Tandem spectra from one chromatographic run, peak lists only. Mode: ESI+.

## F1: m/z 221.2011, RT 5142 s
|m/z|интенсивность|
|:-:|:-:|
|104.9875|7|
|133.1429|7|
|139.1126|8|
|149.1458|13|
|151.1581|17|
|161.1011|14|
|161.9864|7|
|163.1269|12|
|165.1768|10|
|177.2077|7|
|179.1145|34|
|193.2389|11|
|203.1791|100|
|204.2327|8|

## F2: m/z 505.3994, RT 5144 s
|m/z|интенсивность|
|:-:|:-:|
|283.1787|11|
|365.3370|8|
|416.7248|5|
|431.2939|7|
|443.5234|5|
|445.3271|6|
|446.4025|7|
|447.3801|13|
|463.2404|6|
|470.4352|5|
|487.4709|100|
|488.5442|13|
|496.9248|12|
|497.7970|5|

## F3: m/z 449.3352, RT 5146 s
|m/z|интенсивность|
|:-:|:-:|
|99.0844|13|
|141.0928|40|
|142.1238|37|
|289.2314|29|
|290.2693|61|
|291.1855|49|
|308.2475|16|
|309.1989|23|
|389.2722|25|
|391.2511|22|
|413.4696|12|
|431.3736|100|
|432.3080|23|
|433.1130|13|

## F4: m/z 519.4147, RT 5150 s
|m/z|интенсивность|
|:-:|:-:|
|195.1282|5|
|281.2509|14|
|313.1787|6|
|431.2598|5|
|434.2219|7|
|445.3260|8|
|459.4484|19|
|461.3467|23|
|475.2589|7|
|483.5808|9|
|487.5023|4|
|501.4482|100|
|502.5038|20|
|503.2227|6|

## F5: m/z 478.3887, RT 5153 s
|m/z|интенсивность|
|:-:|:-:|
|102.1277|8|
|109.1009|5|
|123.1163|5|
|167.9931|8|
|263.9014|6|
|304.9039|16|
|322.9136|32|
|360.8378|30|
|418.8580|5|
|419.8513|100|
|478.3883|5|

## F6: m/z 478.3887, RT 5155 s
|m/z|интенсивность|
|:-:|:-:|
|391.4080|11|
|394.2643|10|
|404.4831|10|
|417.4321|10|
|418.3945|30|
|419.3174|18|
|420.3356|18|
|421.2389|15|
|433.2704|16|
|436.4196|11|
|442.4803|15|
|443.4500|14|
|460.4587|100|
|461.4505|74|

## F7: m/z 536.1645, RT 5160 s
|m/z|интенсивность|
|:-:|:-:|
|149.0444|44|
|167.0550|11|
|221.0834|10|
|223.0627|10|
|239.0941|7|
|281.0504|61|
|299.0609|100|
|341.0169|8|
|344.9751|13|
|359.0274|16|
|415.0354|56|
|417.8562|9|
|476.8688|20|
|503.1055|11|

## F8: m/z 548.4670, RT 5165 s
|m/z|интенсивность|
|:-:|:-:|
|416.0900|9|
|417.3079|8|
|461.4954|6|
|464.2213|11|
|471.4490|7|
|474.4882|10|
|475.4552|58|
|485.2596|7|
|488.4131|11|
|489.3994|20|
|490.4564|8|
|506.4376|10|
|530.5219|100|
|531.4581|62|

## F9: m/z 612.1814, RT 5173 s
|m/z|интенсивность|
|:-:|:-:|
|149.0444|14|
|221.0834|22|
|223.0801|9|
|239.0941|13|
|281.0504|8|
|285.0091|9|
|287.0059|8|
|299.0609|13|
|301.0585|11|
|355.0687|62|
|356.0692|39|
|357.0667|100|
|402.9824|8|
|417.0332|12|

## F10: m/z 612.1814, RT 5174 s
|m/z|интенсивность|
|:-:|:-:|
|283.2134|6|
|355.1079|51|
|356.1235|40|
|357.1160|100|
|371.0885|6|
|373.2500|6|
|579.2171|10|
|593.7482|6|
|594.6308|6|
|595.4321|12|

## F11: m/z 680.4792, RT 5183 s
|m/z|интенсивность|
|:-:|:-:|
|592.4906|8|
|593.7094|21|
|595.4138|17|
|620.6230|17|
|622.5970|12|
|623.7338|8|
|624.6206|25|
|627.9505|7|
|644.6939|15|
|645.6709|19|
|646.5601|9|
|661.9258|13|
|662.6091|91|
|663.6849|100|

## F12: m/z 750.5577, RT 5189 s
|m/z|интенсивность|
|:-:|:-:|
|361.2725|16|
|364.3619|51|
|387.2023|40|
|390.3646|43|
|392.2794|20|
|609.7186|20|
|618.7961|18|
|626.6637|34|
|663.7006|16|
|665.5603|16|
|690.6073|48|
|693.0409|15|
|732.6885|100|
|733.5848|45|

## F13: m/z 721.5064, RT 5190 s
|m/z|интенсивность|
|:-:|:-:|
|350.9626|16|
|595.4894|47|
|597.6151|25|
|633.2989|20|
|637.3488|22|
|647.5804|16|
|661.6058|52|
|662.4551|15|
|663.4561|17|
|685.6829|25|
|702.9722|41|
|703.7386|100|
|704.6509|43|
|712.7357|23|

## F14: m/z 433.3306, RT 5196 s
|m/z|интенсивность|
|:-:|:-:|
|98.9839|100|
|208.9523|23|
|210.9491|32|
|320.9185|6|

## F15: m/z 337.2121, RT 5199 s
|m/z|интенсивность|
|:-:|:-:|
|95.0854|55|
|109.1010|100|
|115.1318|27|
|121.1007|36|
|123.1166|73|
|137.0951|39|
|137.1314|32|
|238.2138|32|
|238.2270|29|
|249.1425|38|
|277.1389|32|
|324.1047|26|

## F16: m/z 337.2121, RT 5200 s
|m/z|интенсивность|
|:-:|:-:|
|137.1526|7|
|191.2041|7|
|209.1892|7|
|237.2576|8|
|271.2152|9|
|277.2605|17|
|279.2688|11|
|281.1744|7|
|291.3128|7|
|295.2827|7|
|301.3431|16|
|309.2369|13|
|319.3343|100|
|320.2694|15|

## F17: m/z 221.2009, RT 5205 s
|m/z|интенсивность|
|:-:|:-:|
|137.0594|1|
|151.1221|1|
|160.9260|1|
|165.0543|1|
|179.1061|1|
|192.1615|2|
|193.1217|1|
|221.2005|100|

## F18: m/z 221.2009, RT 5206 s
|m/z|интенсивность|
|:-:|:-:|
|91.0902|7|
|111.1243|7|
|137.0347|9|
|152.8571|7|
|161.1225|34|
|163.1153|12|
|165.1093|21|
|175.1627|15|
|179.1495|27|
|185.1211|8|
|193.1176|25|
|203.0800|100|
|204.0689|8|
|206.0619|7|

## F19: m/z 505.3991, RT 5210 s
|m/z|интенсивность|
|:-:|:-:|
|281.1672|8|
|282.1089|7|
|370.9279|9|
|415.2457|8|
|417.2411|14|
|420.2883|10|
|421.2138|7|
|443.4885|7|
|445.3602|20|
|447.5246|14|
|469.4917|17|
|487.5049|100|
|488.4500|18|
|497.1957|16|

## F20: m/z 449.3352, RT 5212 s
|m/z|интенсивность|
|:-:|:-:|
|99.1206|10|
|289.2921|21|
|290.2378|74|
|291.2340|88|
|307.3488|9|
|308.3323|25|
|309.2695|18|
|361.4303|16|
|389.3646|25|
|391.4232|16|
|413.4315|17|
|431.4266|100|
|432.3622|24|
|433.2550|15|

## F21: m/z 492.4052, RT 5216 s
|m/z|интенсивность|
|:-:|:-:|
|175.1794|9|
|343.1384|19|
|349.3409|8|
|432.1045|20|
|433.2576|24|
|434.4128|16|
|435.4424|18|
|447.3757|62|
|448.2560|9|
|456.4816|11|
|457.4015|13|
|474.4402|100|
|475.4503|83|
|483.7130|21|

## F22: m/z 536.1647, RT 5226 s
|m/z|интенсивность|
|:-:|:-:|
|149.0445|43|
|167.0550|12|
|221.0837|10|
|223.0629|10|
|239.0943|7|
|281.0505|58|
|299.0611|100|
|341.0169|8|
|344.9753|12|
|359.0275|16|
|415.0355|56|
|417.8556|9|
|476.8691|21|
|503.1057|10|

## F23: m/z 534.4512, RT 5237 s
|m/z|интенсивность|
|:-:|:-:|
|296.3286|16|
|385.1678|17|
|388.9818|8|
|449.1653|14|
|474.3059|57|
|475.5065|18|
|476.2876|17|
|478.3307|8|
|491.8156|9|
|492.8513|9|
|499.4915|24|
|516.4163|100|
|517.3550|51|
|518.3519|7|

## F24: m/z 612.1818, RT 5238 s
|m/z|интенсивность|
|:-:|:-:|
|149.0444|39|
|221.0835|41|
|223.0799|17|
|239.0940|21|
|281.0500|16|
|285.0087|48|
|286.0093|19|
|287.0058|41|
|299.0611|27|
|301.0582|22|
|355.0687|64|
|356.0692|41|
|357.0667|100|
|402.9810|20|

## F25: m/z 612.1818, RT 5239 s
|m/z|интенсивность|
|:-:|:-:|
|221.1327|5|
|281.1555|6|
|283.2061|5|
|355.1036|59|
|356.0893|39|
|357.0867|100|
|371.2189|5|
|373.1489|4|
|579.2680|10|
|593.7284|6|
|594.5747|12|
|595.4379|17|

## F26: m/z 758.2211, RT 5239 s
|m/z|интенсивность|
|:-:|:-:|
|149.0442|12|
|184.0727|100|
|221.0833|10|
|225.0423|6|
|239.0942|6|
|281.0503|16|
|299.0607|30|
|341.0163|9|
|355.0682|14|
|359.0274|18|
|415.0350|19|
|429.0870|11|
|503.1050|5|

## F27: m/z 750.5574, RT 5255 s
|m/z|интенсивность|
|:-:|:-:|
|364.2700|46|
|387.4222|15|
|390.4071|25|
|392.2899|32|
|626.7756|57|
|673.9114|20|
|690.5955|41|
|692.6539|17|
|704.7804|10|
|707.7899|12|
|722.7814|12|
|732.6655|100|
|733.6331|28|
|734.3549|10|

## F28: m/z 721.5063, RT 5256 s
|m/z|интенсивность|
|:-:|:-:|
|184.1263|40|
|387.2642|22|
|503.7101|12|
|595.4560|27|
|597.6584|21|
|659.8782|13|
|661.5527|66|
|662.6562|12|
|663.6521|32|
|685.6941|20|
|702.8945|42|
|703.7024|100|
|704.7147|47|
|705.4825|26|

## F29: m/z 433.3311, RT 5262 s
|m/z|интенсивность|
|:-:|:-:|
|98.9840|100|
|208.9524|24|
|210.9493|33|
|320.9184|6|

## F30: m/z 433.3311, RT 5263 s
|m/z|интенсивность|
|:-:|:-:|
|85.1189|10|
|127.1212|16|
|211.0739|8|
|275.1986|27|
|289.2611|30|
|293.2731|11|
|307.3349|8|
|318.9965|11|
|320.9793|100|
|322.9681|63|
|324.0484|9|
|373.1824|7|
|415.4427|30|
|416.3773|14|

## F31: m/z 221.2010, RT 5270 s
|m/z|интенсивность|
|:-:|:-:|
|160.9265|1|
|165.0542|1|
|193.1217|1|
|221.2007|100|

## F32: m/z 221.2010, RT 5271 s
|m/z|интенсивность|
|:-:|:-:|
|94.9708|5|
|104.1164|5|
|109.0948|18|
|137.1726|16|
|139.1714|7|
|147.1330|5|
|157.8103|5|
|160.9524|24|
|163.1317|36|
|164.1308|11|
|175.2258|34|
|179.1559|15|
|193.1273|15|
|203.2278|100|

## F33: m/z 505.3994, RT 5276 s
|m/z|интенсивность|
|:-:|:-:|
|221.1640|8|
|282.1095|15|
|379.3305|9|
|403.2708|8|
|417.1951|12|
|431.2997|13|
|445.2941|24|
|446.9679|24|
|447.6631|12|
|448.9236|8|
|486.8942|13|
|487.5288|100|
|488.4037|17|
|497.0849|26|

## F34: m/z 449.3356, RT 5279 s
|m/z|интенсивность|
|:-:|:-:|
|86.1171|14|
|141.1065|57|
|142.1398|50|
|289.3149|29|
|290.2024|69|
|291.2477|71|
|308.2814|17|
|309.2406|30|
|389.3696|31|
|393.3821|13|
|413.2896|16|
|431.4558|100|
|432.3676|44|
|433.2372|22|

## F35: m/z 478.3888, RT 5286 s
|m/z|интенсивность|
|:-:|:-:|
|102.1277|5|
|167.9933|7|
|263.9008|5|
|281.9117|5|
|304.9031|17|
|322.9139|27|
|360.8383|33|
|419.8515|100|

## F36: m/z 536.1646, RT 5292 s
|m/z|интенсивность|
|:-:|:-:|
|149.0445|42|
|167.0551|12|
|221.0835|9|
|223.0630|10|
|239.0943|6|
|281.0505|60|
|299.0611|100|
|341.0172|9|
|344.9754|12|
|359.0277|16|
|415.0356|57|
|417.8560|8|
|476.8690|22|
|503.1057|10|

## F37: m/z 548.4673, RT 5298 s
|m/z|интенсивность|
|:-:|:-:|
|120.9954|46|
|127.0719|34|
|133.0858|100|
|177.1119|52|
|226.0065|34|
|255.7251|37|
|269.3153|39|
|305.1369|40|
|339.0500|45|
|360.1147|38|
|505.1556|42|

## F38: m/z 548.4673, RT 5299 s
|m/z|интенсивность|
|:-:|:-:|
|306.2524|14|
|463.2521|14|
|464.0746|13|
|475.4601|63|
|488.4295|17|
|489.3985|16|
|490.4304|22|
|504.2473|15|
|512.3608|10|
|513.4241|10|
|518.4540|9|
|530.5883|100|
|531.4758|88|
|532.4933|12|

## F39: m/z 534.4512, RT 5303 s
|m/z|интенсивность|
|:-:|:-:|
|296.3020|10|
|403.2374|11|
|415.1113|10|
|430.1462|10|
|474.2535|38|
|475.2540|23|
|476.4262|18|
|477.4797|13|
|490.5127|14|
|492.6816|8|
|498.8636|11|
|516.4742|100|
|517.4348|64|
|518.3454|13|

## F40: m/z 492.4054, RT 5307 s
|m/z|интенсивность|
|:-:|:-:|
|343.2251|14|
|405.4865|10|
|407.1771|10|
|432.1841|32|
|433.2920|18|
|434.3293|13|
|446.1671|15|
|447.3495|92|
|448.3150|10|
|449.3594|11|
|451.3506|12|
|457.4431|11|
|474.4216|100|
|475.3218|44|

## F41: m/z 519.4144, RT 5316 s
|m/z|интенсивность|
|:-:|:-:|
|255.2195|5|
|281.1417|8|
|393.2508|7|
|443.4239|7|
|445.3518|8|
|457.4114|7|
|459.3220|24|
|461.4338|14|
|475.4117|8|
|483.3987|11|
|501.4734|100|
|502.4975|38|
|503.2699|12|
|510.8024|10|

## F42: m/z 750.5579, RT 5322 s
|m/z|интенсивность|
|:-:|:-:|
|364.3047|48|
|365.2928|11|
|387.2123|33|
|390.3383|40|
|392.3878|19|
|626.6400|65|
|652.6643|13|
|665.4122|23|
|690.4359|25|
|691.4237|25|
|692.6726|12|
|714.7001|15|
|732.6838|100|
|733.6902|41|

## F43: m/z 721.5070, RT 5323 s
|m/z|интенсивность|
|:-:|:-:|
|184.0974|19|
|531.5214|11|
|595.5078|34|
|597.7635|21|
|603.8792|10|
|636.3458|19|
|661.6129|42|
|662.3607|11|
|663.5277|30|
|685.4967|23|
|702.9375|33|
|703.6915|100|
|704.7479|71|
|705.6713|22|

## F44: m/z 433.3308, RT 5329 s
|m/z|интенсивность|
|:-:|:-:|
|98.9840|100|
|208.9525|24|
|210.9494|28|
|212.9460|4|
|320.9189|4|
|322.9161|4|

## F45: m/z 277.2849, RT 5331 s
|m/z|интенсивность|
|:-:|:-:|
|132.1176|38|
|146.1148|100|
|221.1112|4|
|259.2398|12|

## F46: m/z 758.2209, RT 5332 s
|m/z|интенсивность|
|:-:|:-:|
|149.0443|13|
|167.0550|5|
|184.0727|100|
|221.0834|10|
|225.0421|8|
|239.0944|6|
|281.0502|18|
|299.0609|30|
|341.0168|9|
|355.0686|15|
|359.0276|19|
|415.0353|18|
|429.0873|9|
|503.1039|4|

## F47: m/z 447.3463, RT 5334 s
|m/z|интенсивность|
|:-:|:-:|
|85.0782|10|
|99.0747|11|
|141.0485|58|
|148.9905|4|
|289.0873|100|
|307.1713|30|
|431.1946|6|

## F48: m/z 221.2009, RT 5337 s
|m/z|интенсивность|
|:-:|:-:|
|160.9262|1|
|221.2008|100|

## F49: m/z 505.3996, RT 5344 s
|m/z|интенсивность|
|:-:|:-:|
|281.0776|12|
|283.0102|18|
|417.1975|12|
|420.2288|8|
|421.0270|7|
|431.2969|9|
|445.3463|25|
|447.2627|12|
|461.4422|7|
|469.5190|14|
|487.4090|100|
|488.4709|25|
|489.2207|7|
|497.1575|25|

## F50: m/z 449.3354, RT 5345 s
|m/z|интенсивность|
|:-:|:-:|
|141.0716|41|
|142.1474|23|
|143.1117|8|
|289.0381|18|
|290.2359|64|
|291.1438|61|
|308.1815|20|
|309.1538|24|
|389.2963|17|
|391.3141|15|
|413.4940|7|
|431.4048|100|
|432.3845|15|
|433.2184|21|

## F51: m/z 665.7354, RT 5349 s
|m/z|интенсивность|
|:-:|:-:|
|552.4719|5|
|553.4199|9|
|605.5906|5|
|607.6937|4|
|608.5724|22|
|609.5021|100|
|630.5833|7|
|646.8793|21|
|647.8317|37|
|648.8447|17|

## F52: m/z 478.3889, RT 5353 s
|m/z|интенсивность|
|:-:|:-:|
|102.1275|4|
|123.1166|5|
|167.9935|10|
|263.9008|8|
|281.9080|4|
|304.9034|16|
|322.9140|38|
|360.8376|44|
|418.8564|8|
|419.8508|100|
|460.3774|4|

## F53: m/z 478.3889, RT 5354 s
|m/z|интенсивность|
|:-:|:-:|
|347.1482|6|
|393.1454|19|
|416.4303|8|
|418.4343|23|
|419.2705|23|
|420.0378|8|
|421.3210|15|
|434.4259|7|
|436.4420|17|
|442.7446|11|
|443.3984|7|
|447.5062|7|
|460.3426|100|
|461.3161|68|

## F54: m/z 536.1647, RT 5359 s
|m/z|интенсивность|
|:-:|:-:|
|149.0445|41|
|167.0550|13|
|221.0836|9|
|223.0629|9|
|239.0939|6|
|281.0505|59|
|299.0611|100|
|341.0171|8|
|344.9754|13|
|359.0277|17|
|415.0355|59|
|417.8561|9|
|476.8691|23|
|503.1058|11|

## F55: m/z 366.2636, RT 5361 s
|m/z|интенсивность|
|:-:|:-:|
|239.2158|11|
|277.2219|9|
|278.2661|7|
|284.2973|10|
|291.3126|8|
|304.1472|8|
|306.3085|19|
|307.2683|10|
|309.1714|7|
|321.1601|14|
|322.2974|8|
|325.1911|9|
|348.3163|100|
|349.3042|42|

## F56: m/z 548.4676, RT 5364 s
|m/z|интенсивность|
|:-:|:-:|
|106.0260|59|
|106.8879|79|
|133.0854|100|
|148.0847|61|
|294.8576|58|
|401.4132|54|
|460.2412|57|
|489.2692|75|
|531.3881|64|

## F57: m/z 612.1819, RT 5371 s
|m/z|интенсивность|
|:-:|:-:|
|149.0444|36|
|221.0836|36|
|223.0799|15|
|239.0940|26|
|285.0091|42|
|286.0090|23|
|287.0057|36|
|299.0609|27|
|301.0581|21|
|355.0688|60|
|356.0692|37|
|357.0664|100|
|402.9814|18|
|420.9930|14|

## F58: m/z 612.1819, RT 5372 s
|m/z|интенсивность|
|:-:|:-:|
|281.1547|4|
|283.2016|5|
|355.1120|54|
|356.1329|36|
|357.1058|100|
|373.1234|5|
|579.2543|8|
|593.6568|7|
|594.5774|6|
|595.3594|10|

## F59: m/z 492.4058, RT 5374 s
|m/z|интенсивность|
|:-:|:-:|
|343.2899|17|
|364.8284|8|
|407.0827|16|
|418.4150|9|
|432.3023|40|
|433.4750|24|
|434.3033|13|
|447.4986|67|
|450.2627|9|
|456.4428|8|
|457.4491|9|
|474.4857|100|
|475.4285|60|
|483.7904|13|

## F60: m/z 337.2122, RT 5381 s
|m/z|интенсивность|
|:-:|:-:|
|95.0853|87|
|97.1007|58|
|109.1009|100|
|123.0800|67|
|123.1165|75|
|151.1487|51|
|183.1924|41|
|191.1780|44|
|198.1436|33|
|235.1311|42|
|238.2148|37|
|238.2328|45|
|249.1454|46|
|277.1672|36|

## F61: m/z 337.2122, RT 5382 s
|m/z|интенсивность|
|:-:|:-:|
|223.1985|5|
|238.0781|8|
|249.2199|9|
|253.1273|6|
|266.2064|5|
|277.2659|24|
|279.0943|16|
|280.3198|5|
|291.2696|5|
|295.2972|15|
|301.2685|13|
|319.2619|100|
|320.2691|13|
|322.1553|4|

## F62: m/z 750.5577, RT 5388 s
|m/z|интенсивность|
|:-:|:-:|
|364.3383|62|
|387.2260|76|
|600.6542|15|
|626.5935|36|
|634.4409|18|
|662.6490|14|
|665.5093|24|
|690.7513|37|
|692.7588|17|
|705.8878|16|
|715.5834|16|
|732.2147|21|
|732.9117|100|
|733.7694|31|

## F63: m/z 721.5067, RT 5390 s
|m/z|интенсивность|
|:-:|:-:|
|184.0841|23|
|578.5671|15|
|589.5140|15|
|595.5026|37|
|597.5276|32|
|660.2788|14|
|661.5043|51|
|662.4797|22|
|663.6367|37|
|675.9163|19|
|702.8512|25|
|703.7598|100|
|704.7295|72|
|705.6661|36|

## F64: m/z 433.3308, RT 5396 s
|m/z|интенсивность|
|:-:|:-:|
|98.9841|100|
|208.9525|24|
|210.9494|31|
|320.9182|5|
|322.9155|4|

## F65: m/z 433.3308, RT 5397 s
|m/z|интенсивность|
|:-:|:-:|
|127.1232|19|
|141.0860|17|
|149.0558|7|
|209.0137|7|
|275.1168|33|
|289.1736|33|
|293.2067|8|
|307.1515|9|
|318.9860|14|
|320.9488|100|
|321.8790|8|
|322.9628|65|
|415.3921|40|
|416.3269|18|

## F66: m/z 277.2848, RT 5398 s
|m/z|интенсивность|
|:-:|:-:|
|132.1140|34|
|146.1677|100|
|259.2707|10|

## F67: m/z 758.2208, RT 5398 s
|m/z|интенсивность|
|:-:|:-:|
|149.0444|15|
|167.0551|4|
|184.0728|100|
|221.0835|10|
|225.0421|7|
|239.0941|7|
|281.0504|19|
|299.0609|29|
|341.0168|10|
|355.0689|15|
|359.0273|19|
|415.0353|17|
|429.0871|9|
|503.1054|4|

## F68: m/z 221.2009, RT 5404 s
|m/z|интенсивность|
|:-:|:-:|
|160.9262|1|
|165.0539|1|
|179.1057|1|
|221.2005|100|

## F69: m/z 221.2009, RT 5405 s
|m/z|интенсивность|
|:-:|:-:|
|99.0781|7|
|109.1307|6|
|139.1091|8|
|147.1502|11|
|159.0082|4|
|161.0612|20|
|163.1925|24|
|165.1418|27|
|179.2156|10|
|203.2194|100|
|204.2292|16|

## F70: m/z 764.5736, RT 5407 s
|m/z|интенсивность|
|:-:|:-:|
|432.0108|11|
|579.6602|17|
|623.6603|37|
|640.6804|10|
|666.6989|10|
|679.5940|16|
|704.6219|22|
|705.5699|11|
|728.4785|12|
|729.6671|13|
|746.7014|100|
|747.6188|40|
|748.6282|11|
|755.9901|15|

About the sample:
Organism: Homo sapiens
Acquired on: LTQ Orbitrap Velos
Preparation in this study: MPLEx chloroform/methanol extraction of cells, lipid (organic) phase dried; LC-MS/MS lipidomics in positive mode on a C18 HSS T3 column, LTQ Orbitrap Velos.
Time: 36 h
Treatment: mock infection (control)
Method: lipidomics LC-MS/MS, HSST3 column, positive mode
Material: primary lung fibroblasts
Project: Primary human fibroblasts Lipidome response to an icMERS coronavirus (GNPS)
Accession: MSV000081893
